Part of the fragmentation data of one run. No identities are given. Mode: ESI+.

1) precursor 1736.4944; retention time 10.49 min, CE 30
{"mz": [304.1951, 713.7711, 853.7258, 854.7283, 879.7365, 880.7435, 905.7636, 906.7596, 914.2414, 1450.1573],
 "height": [0.860, 0.214, 0.255, 0.162, 0.799, 1.000, 0.866, 0.815, 0.147, 0.156]}

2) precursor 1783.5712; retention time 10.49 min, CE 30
{"mz": [81.0698, 95.0857, 114.9862, 304.2213, 392.4187, 577.5222, 601.5186, 627.5374, 882.6006, 885.2197],
 "height": [0.351, 0.251, 0.200, 1.000, 0.241, 0.227, 0.406, 0.405, 0.238, 0.211]}

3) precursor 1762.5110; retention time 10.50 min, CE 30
{"mz": [80.9010, 117.7600, 304.2136, 854.7145, 879.7441, 880.7404, 905.7585, 906.7544, 931.7594, 932.7657],
 "height": [0.048, 0.051, 0.351, 0.071, 0.636, 0.703, 1.000, 0.968, 0.388, 0.321]}

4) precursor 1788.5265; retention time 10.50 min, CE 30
{"mz": [95.0855, 304.2259, 649.5130, 713.7909, 879.7418, 880.7448, 905.7545, 906.7593, 931.7724, 932.7749],
 "height": [0.032, 0.092, 0.073, 0.034, 0.223, 0.215, 1.000, 0.989, 0.393, 0.427]}

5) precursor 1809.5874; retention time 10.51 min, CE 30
{"mz": [81.0700, 83.0853, 95.0852, 135.1173, 304.2260, 406.5000, 603.5277, 627.5346, 628.5360, 938.2990],
 "height": [0.488, 0.254, 0.440, 0.292, 1.000, 0.256, 0.246, 0.890, 0.361, 0.262]}

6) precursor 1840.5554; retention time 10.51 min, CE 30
{"mz": [81.0699, 103.5259, 304.2141, 649.5166, 905.7510, 906.7577, 931.7725, 932.7752, 957.7842, 958.7870],
 "height": [0.031, 0.030, 0.084, 0.028, 0.090, 0.125, 1.000, 0.979, 0.199, 0.198]}

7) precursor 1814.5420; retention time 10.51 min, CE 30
{"mz": [81.0699, 95.0856, 304.2062, 649.5109, 905.7546, 906.7587, 931.7720, 932.7742, 957.7882, 958.7770],
 "height": [0.065, 0.091, 0.120, 0.094, 0.758, 0.707, 1.000, 0.940, 0.037, 0.065]}

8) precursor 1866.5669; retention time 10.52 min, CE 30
{"mz": [95.0858, 304.2033, 675.5366, 931.7745, 932.7658, 933.7444, 955.7545, 956.7631, 957.7859, 983.7903],
 "height": [0.064, 0.207, 0.055, 0.838, 0.132, 0.055, 0.057, 0.210, 1.000, 0.059]}

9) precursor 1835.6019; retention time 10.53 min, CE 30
{"mz": [81.0698, 95.0854, 304.2136, 577.5157, 603.5262, 627.5341, 628.5330, 653.5485, 654.5616, 713.9326],
 "height": [0.274, 0.203, 1.000, 0.548, 0.222, 0.539, 0.189, 0.253, 0.181, 0.179]}

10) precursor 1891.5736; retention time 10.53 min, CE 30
{"mz": [304.2239, 931.7680, 932.7714, 955.7700, 956.7538, 957.7842, 958.7872, 981.7841, 982.7874, 1573.5327],
 "height": [0.308, 0.614, 0.574, 0.248, 0.466, 0.285, 0.238, 0.930, 1.000, 0.143]}

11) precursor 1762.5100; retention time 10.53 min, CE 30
{"mz": [304.2128, 478.9915, 713.8790, 853.7275, 879.7433, 880.7426, 905.7603, 906.7582, 931.7673, 932.7756],
 "height": [0.510, 0.081, 0.165, 0.119, 0.631, 0.689, 1.000, 0.856, 0.471, 0.606]}

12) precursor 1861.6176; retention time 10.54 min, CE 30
{"mz": [81.0696, 95.0856, 109.1009, 121.1013, 304.1885, 315.2696, 577.5208, 603.5270, 653.5490, 654.5525],
 "height": [0.625, 0.687, 0.337, 0.271, 0.259, 0.253, 0.284, 0.250, 1.000, 0.292]}

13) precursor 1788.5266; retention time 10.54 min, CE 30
{"mz": [81.0699, 95.0854, 304.2177, 649.5184, 879.7360, 880.7421, 905.7584, 906.7605, 931.7695, 932.7764],
 "height": [0.056, 0.053, 0.172, 0.152, 0.435, 0.426, 0.998, 1.000, 0.875, 0.907]}

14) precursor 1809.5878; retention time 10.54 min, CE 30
{"mz": [81.0700, 83.0856, 95.0857, 121.1011, 304.2214, 577.5169, 578.5247, 627.5361, 628.5334, 653.5460],
 "height": [0.835, 0.289, 0.697, 0.310, 0.703, 0.952, 0.612, 1.000, 0.283, 0.313]}

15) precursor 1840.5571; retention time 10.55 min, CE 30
{"mz": [81.0698, 103.5256, 649.5140, 675.5288, 905.7539, 906.7604, 931.7717, 932.7758, 957.7863, 958.7894],
 "height": [0.046, 0.038, 0.065, 0.046, 0.182, 0.176, 1.000, 0.980, 0.284, 0.309]}

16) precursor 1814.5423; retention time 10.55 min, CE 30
{"mz": [81.0697, 304.2072, 649.5166, 879.7441, 905.7570, 906.7582, 931.7726, 932.7760, 957.7876, 958.7941],
 "height": [0.100, 0.130, 0.142, 0.113, 0.863, 0.739, 0.958, 1.000, 0.259, 0.240]}

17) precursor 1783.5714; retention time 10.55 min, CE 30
{"mz": [81.0700, 93.0699, 95.0856, 100.1869, 304.1990, 304.2336, 577.5178, 627.5286, 628.5353, 1262.6825],
 "height": [0.352, 0.263, 0.426, 0.251, 1.000, 0.231, 0.338, 0.301, 0.288, 0.240]}

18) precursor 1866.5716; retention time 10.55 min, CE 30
{"mz": [81.0700, 83.0859, 95.0854, 304.2094, 653.5577, 675.5297, 931.7739, 932.7769, 957.7864, 958.7909],
 "height": [0.077, 0.035, 0.060, 0.108, 0.050, 0.139, 0.832, 0.812, 0.973, 1.000]}

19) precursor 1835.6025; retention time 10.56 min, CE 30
{"mz": [81.0700, 83.0854, 95.0855, 304.2183, 577.5169, 603.5311, 627.5339, 628.5335, 653.5539, 654.5493],
 "height": [0.710, 0.494, 0.716, 0.524, 1.000, 0.684, 0.784, 0.604, 0.946, 0.503]}

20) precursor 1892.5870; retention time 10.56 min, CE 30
{"mz": [106.4169, 304.1993, 653.5480, 675.5256, 931.7700, 932.7731, 957.7856, 958.7900, 983.7899, 984.7982],
 "height": [0.035, 0.122, 0.043, 0.048, 0.058, 0.039, 1.000, 0.903, 0.106, 0.127]}

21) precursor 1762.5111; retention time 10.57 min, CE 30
{"mz": [304.1955, 713.8502, 854.7061, 879.7415, 880.7437, 905.7589, 906.7574, 931.7637, 932.7701, 980.7114],
 "height": [0.281, 0.093, 0.087, 0.851, 0.798, 1.000, 0.987, 0.313, 0.364, 0.070]}

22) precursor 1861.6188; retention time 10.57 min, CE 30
{"mz": [81.0699, 95.0854, 109.1015, 121.1015, 135.1164, 304.2262, 603.5310, 627.5314, 653.5449, 654.5527],
 "height": [0.957, 1.000, 0.399, 0.359, 0.309, 0.645, 0.785, 0.365, 0.991, 0.396]}

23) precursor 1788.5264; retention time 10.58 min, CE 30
{"mz": [81.0701, 95.0856, 304.2261, 879.7385, 880.7477, 905.7545, 906.7618, 931.7745, 932.7766, 958.7825],
 "height": [0.097, 0.110, 0.120, 0.430, 0.350, 1.000, 0.899, 0.585, 0.808, 0.062]}

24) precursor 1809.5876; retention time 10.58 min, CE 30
{"mz": [81.0697, 83.0855, 95.0854, 304.2274, 577.5154, 578.5221, 603.5289, 627.5327, 628.5327, 653.5458],
 "height": [0.339, 0.168, 0.433, 0.295, 1.000, 0.360, 0.271, 0.475, 0.314, 0.362]}

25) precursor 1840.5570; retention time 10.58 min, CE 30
{"mz": [81.0698, 95.0856, 649.5155, 675.5301, 905.7562, 906.7622, 931.7723, 932.7752, 957.7887, 958.7917],
 "height": [0.079, 0.064, 0.064, 0.076, 0.355, 0.332, 1.000, 0.989, 0.530, 0.590]}

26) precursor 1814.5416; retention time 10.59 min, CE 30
{"mz": [95.0859, 649.5181, 879.7418, 880.7437, 905.7567, 906.7599, 931.7724, 932.7751, 957.7881, 958.7911],
 "height": [0.097, 0.107, 0.108, 0.125, 0.670, 0.619, 0.917, 1.000, 0.312, 0.263]}

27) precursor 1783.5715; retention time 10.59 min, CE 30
{"mz": [81.0697, 85.1015, 124.6896, 182.9085, 205.1971, 304.2226, 551.5070, 577.5187, 578.5255, 710.6949],
 "height": [0.282, 0.214, 0.237, 0.232, 0.257, 1.000, 0.325, 0.496, 0.384, 0.347]}

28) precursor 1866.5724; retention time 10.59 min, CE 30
{"mz": [304.2159, 625.5121, 675.5373, 676.5385, 931.7721, 932.7765, 957.7870, 958.7899, 983.7999, 984.8048],
 "height": [0.100, 0.076, 0.132, 0.075, 0.743, 0.732, 1.000, 1.000, 0.099, 0.111]}

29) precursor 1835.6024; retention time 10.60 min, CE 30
{"mz": [81.0699, 95.0854, 304.1883, 304.2295, 339.2884, 577.5159, 603.5289, 604.5335, 628.5372, 653.5458],
 "height": [0.415, 1.000, 0.473, 0.492, 0.661, 0.784, 0.968, 0.386, 0.608, 0.905]}

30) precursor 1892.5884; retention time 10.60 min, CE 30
{"mz": [81.0697, 304.2196, 675.5281, 931.7736, 932.7671, 957.5791, 957.7870, 958.7914, 983.7977, 984.8044],
 "height": [0.042, 0.131, 0.048, 0.202, 0.205, 0.037, 0.883, 1.000, 0.297, 0.311]}

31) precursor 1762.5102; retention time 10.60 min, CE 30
{"mz": [95.0859, 133.2655, 233.8029, 304.2026, 879.7418, 880.7431, 905.7539, 906.7597, 931.7693, 932.7707],
 "height": [0.060, 0.062, 0.067, 0.288, 0.673, 0.567, 0.947, 1.000, 0.204, 0.242]}

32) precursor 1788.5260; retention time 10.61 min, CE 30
{"mz": [95.0855, 304.2172, 599.5026, 879.7427, 880.7403, 905.7589, 906.5729, 906.7601, 931.7702, 932.7745],
 "height": [0.112, 0.178, 0.051, 0.236, 0.216, 0.889, 0.058, 1.000, 0.363, 0.374]}

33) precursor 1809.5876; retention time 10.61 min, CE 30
{"mz": [81.0699, 85.1007, 95.0858, 107.0851, 121.1008, 304.2246, 575.4934, 577.5145, 578.5186, 603.5352],
 "height": [0.507, 0.379, 0.457, 0.368, 0.292, 0.600, 0.295, 1.000, 0.391, 0.441]}

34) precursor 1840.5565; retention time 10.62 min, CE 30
{"mz": [81.0698, 95.0855, 304.2240, 649.5111, 905.7564, 906.7595, 931.7718, 932.7764, 957.7862, 958.7919],
 "height": [0.086, 0.070, 0.085, 0.088, 0.408, 0.381, 1.000, 0.951, 0.654, 0.653]}

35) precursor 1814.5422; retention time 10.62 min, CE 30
{"mz": [304.2133, 649.5210, 879.7400, 880.7300, 905.7547, 906.7577, 931.7725, 932.7745, 957.7744, 958.7974],
 "height": [0.127, 0.052, 0.049, 0.040, 0.824, 0.688, 1.000, 0.958, 0.125, 0.162]}

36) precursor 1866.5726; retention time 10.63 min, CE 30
{"mz": [81.0699, 304.2190, 905.7523, 906.7507, 931.7725, 932.7761, 957.7881, 958.7897, 983.8003, 984.8030],
 "height": [0.082, 0.166, 0.196, 0.170, 0.808, 0.766, 1.000, 0.937, 0.278, 0.295]}

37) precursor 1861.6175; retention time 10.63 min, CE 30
{"mz": [81.0698, 95.0856, 304.2118, 446.6472, 603.5383, 605.5547, 606.5580, 627.5226, 653.5498, 1158.5072],
 "height": [0.183, 0.286, 1.000, 0.147, 0.161, 0.170, 0.151, 0.164, 0.155, 0.136]}

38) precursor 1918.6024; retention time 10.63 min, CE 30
{"mz": [165.3697, 304.2230, 629.4557, 932.7768, 957.7794, 958.7931, 983.8100, 984.7985, 990.8044, 1010.8011],
 "height": [0.137, 0.533, 0.150, 0.158, 1.000, 0.983, 0.832, 0.766, 0.160, 0.245]}

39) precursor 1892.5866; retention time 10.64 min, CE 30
{"mz": [95.0853, 109.1011, 304.2038, 592.7606, 931.7773, 932.7849, 957.7880, 958.7888, 983.7977, 984.8031],
 "height": [0.083, 0.061, 0.332, 0.063, 0.508, 0.435, 0.793, 1.000, 0.766, 0.898]}

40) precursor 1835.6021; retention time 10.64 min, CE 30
{"mz": [81.0700, 91.0546, 95.0854, 107.0860, 109.1010, 203.1796, 304.2258, 603.5375, 605.5495, 710.7332],
 "height": [0.814, 0.384, 0.889, 0.325, 0.721, 0.487, 0.835, 0.318, 1.000, 0.375]}

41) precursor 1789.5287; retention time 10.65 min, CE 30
{"mz": [95.0852, 304.1951, 342.9843, 643.0095, 728.3026, 905.7561, 906.7586, 931.7749, 932.7597, 1566.1694],
 "height": [0.051, 0.157, 0.045, 0.044, 0.048, 1.000, 0.851, 0.078, 0.062, 0.045]}

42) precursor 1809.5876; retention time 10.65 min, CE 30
{"mz": [81.0702, 95.0856, 110.9829, 203.1799, 287.2355, 304.2200, 459.6596, 579.5347, 605.5498, 627.5253],
 "height": [0.309, 0.342, 0.242, 0.235, 0.792, 0.950, 0.225, 0.997, 1.000, 0.324]}

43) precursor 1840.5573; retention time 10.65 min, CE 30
{"mz": [103.5258, 103.6368, 647.5021, 649.5184, 905.7543, 906.7618, 931.7719, 932.7751, 957.7885, 958.7905],
 "height": [0.034, 0.036, 0.035, 0.033, 0.151, 0.123, 1.000, 0.955, 0.196, 0.223]}

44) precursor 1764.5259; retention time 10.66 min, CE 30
{"mz": [304.2127, 855.7358, 856.7372, 882.7526, 905.7481, 906.7518, 931.7728, 932.7761, 957.7782, 958.7834],
 "height": [0.207, 0.203, 0.172, 0.061, 0.180, 0.267, 0.944, 1.000, 0.172, 0.159]}

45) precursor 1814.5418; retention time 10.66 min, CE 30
{"mz": [304.1897, 304.2323, 621.4833, 647.5015, 649.5160, 713.7191, 905.7569, 906.7603, 931.7725, 932.7735],
 "height": [0.102, 0.090, 0.045, 0.059, 0.048, 0.041, 0.908, 0.828, 1.000, 0.911]}

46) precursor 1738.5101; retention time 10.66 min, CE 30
{"mz": [301.7413, 304.2037, 710.7352, 829.7169, 830.7213, 856.7471, 905.7537, 906.7581, 931.7690, 932.7759],
 "height": [0.072, 0.237, 0.079, 0.075, 0.084, 0.079, 0.905, 0.928, 0.784, 1.000]}

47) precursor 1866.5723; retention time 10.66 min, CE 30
{"mz": [81.0698, 304.1964, 905.7581, 906.7552, 931.7726, 932.7731, 957.7886, 958.7906, 983.8015, 984.7971],
 "height": [0.048, 0.135, 0.051, 0.053, 0.687, 0.756, 0.955, 1.000, 0.176, 0.218]}

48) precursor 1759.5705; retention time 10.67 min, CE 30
{"mz": [81.0699, 91.0546, 95.0857, 109.1012, 203.1789, 304.2175, 577.5195, 605.5532, 606.5590, 710.7307],
 "height": [0.876, 0.391, 0.870, 0.391, 0.427, 1.000, 0.378, 0.757, 0.312, 0.295]}

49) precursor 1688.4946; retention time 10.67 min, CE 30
{"mz": [95.0856, 304.2091, 577.5168, 599.4996, 829.7206, 830.7229, 855.7419, 856.7446, 881.7587, 882.7602],
 "height": [0.096, 0.150, 0.120, 0.106, 0.158, 0.129, 1.000, 0.930, 0.287, 0.268]}

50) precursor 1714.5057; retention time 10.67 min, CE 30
{"mz": [95.0851, 304.2189, 577.5205, 599.5037, 625.5114, 855.7415, 881.7563, 905.7535, 906.7593, 907.7679],
 "height": [0.058, 0.107, 0.134, 0.118, 0.036, 0.646, 1.000, 0.040, 0.148, 0.133]}

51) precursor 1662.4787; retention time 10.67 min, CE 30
{"mz": [77.9261, 229.3490, 304.2121, 551.4971, 573.4863, 764.4997, 829.7275, 830.7277, 855.7401, 856.7442],
 "height": [0.053, 0.050, 0.255, 0.053, 0.056, 0.051, 0.516, 0.390, 1.000, 0.948]}

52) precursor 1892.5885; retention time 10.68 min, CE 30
{"mz": [76.7700, 304.2172, 327.4385, 713.8183, 931.7622, 932.7700, 957.7963, 958.7762, 983.8020, 984.8021],
 "height": [0.130, 0.636, 0.116, 0.121, 0.528, 0.549, 0.133, 0.174, 1.000, 0.648]}

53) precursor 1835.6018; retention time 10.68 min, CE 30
{"mz": [81.0696, 101.9464, 161.0396, 203.1807, 249.9244, 287.2371, 304.2149, 605.5421, 713.5854, 1640.2205],
 "height": [0.177, 0.149, 0.178, 0.183, 0.168, 0.155, 1.000, 0.647, 0.196, 0.195]}

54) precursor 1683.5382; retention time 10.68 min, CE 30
{"mz": [71.0858, 81.0700, 83.0856, 95.0855, 97.1013, 109.1012, 551.5039, 552.5083, 577.5186, 578.5216],
 "height": [0.171, 0.150, 0.135, 0.252, 0.106, 0.136, 0.585, 0.295, 1.000, 0.394]}

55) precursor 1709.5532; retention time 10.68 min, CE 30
{"mz": [71.0858, 81.0698, 83.0855, 95.0856, 551.5025, 552.5045, 577.5189, 578.5231, 603.5350, 604.5375],
 "height": [0.098, 0.123, 0.103, 0.204, 0.277, 0.094, 1.000, 0.475, 0.293, 0.159]}

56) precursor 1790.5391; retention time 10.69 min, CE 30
{"mz": [95.0856, 304.2150, 881.7557, 882.7626, 906.7564, 931.7715, 932.7753, 957.7841, 958.7884, 984.7979],
 "height": [0.086, 0.112, 0.260, 0.259, 0.035, 0.988, 1.000, 0.306, 0.326, 0.035]}

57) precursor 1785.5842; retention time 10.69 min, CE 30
{"mz": [81.0701, 91.0541, 95.0856, 287.2375, 304.2144, 577.5214, 578.5213, 603.5308, 605.5516, 606.5502],
 "height": [0.363, 0.323, 0.351, 0.347, 0.465, 0.990, 0.564, 0.637, 1.000, 0.559]}

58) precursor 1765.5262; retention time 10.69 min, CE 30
{"mz": [649.5186, 855.7425, 856.7452, 881.7527, 882.7599, 905.7560, 906.7585, 931.7726, 932.7757, 958.7953],
 "height": [0.064, 0.203, 0.172, 0.092, 0.095, 0.258, 0.231, 0.864, 1.000, 0.056]}

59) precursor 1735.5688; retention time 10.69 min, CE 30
{"mz": [81.0699, 83.0855, 95.0855, 109.1012, 265.2528, 551.5018, 577.5184, 578.5219, 603.5342, 604.5384],
 "height": [0.170, 0.120, 0.146, 0.101, 0.086, 0.082, 1.000, 0.458, 0.632, 0.394]}

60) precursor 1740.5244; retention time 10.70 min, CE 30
{"mz": [95.0853, 577.5174, 599.5015, 625.5151, 855.7393, 856.7426, 881.7566, 882.7597, 907.7712, 908.7763],
 "height": [0.090, 0.141, 0.127, 0.113, 0.137, 0.142, 0.981, 1.000, 0.281, 0.317]}

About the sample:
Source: Homo sapiens
Acquired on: Thermo Q Exactive HF hybrid Orbitrap
Method: reversed phase C18, positive mode
Mass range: highmz
Time: 12 days
Treatment: fatty acid supplementation
Material: iPSC-derived cardiomyocytes
Genotype: HADHA mutant
Data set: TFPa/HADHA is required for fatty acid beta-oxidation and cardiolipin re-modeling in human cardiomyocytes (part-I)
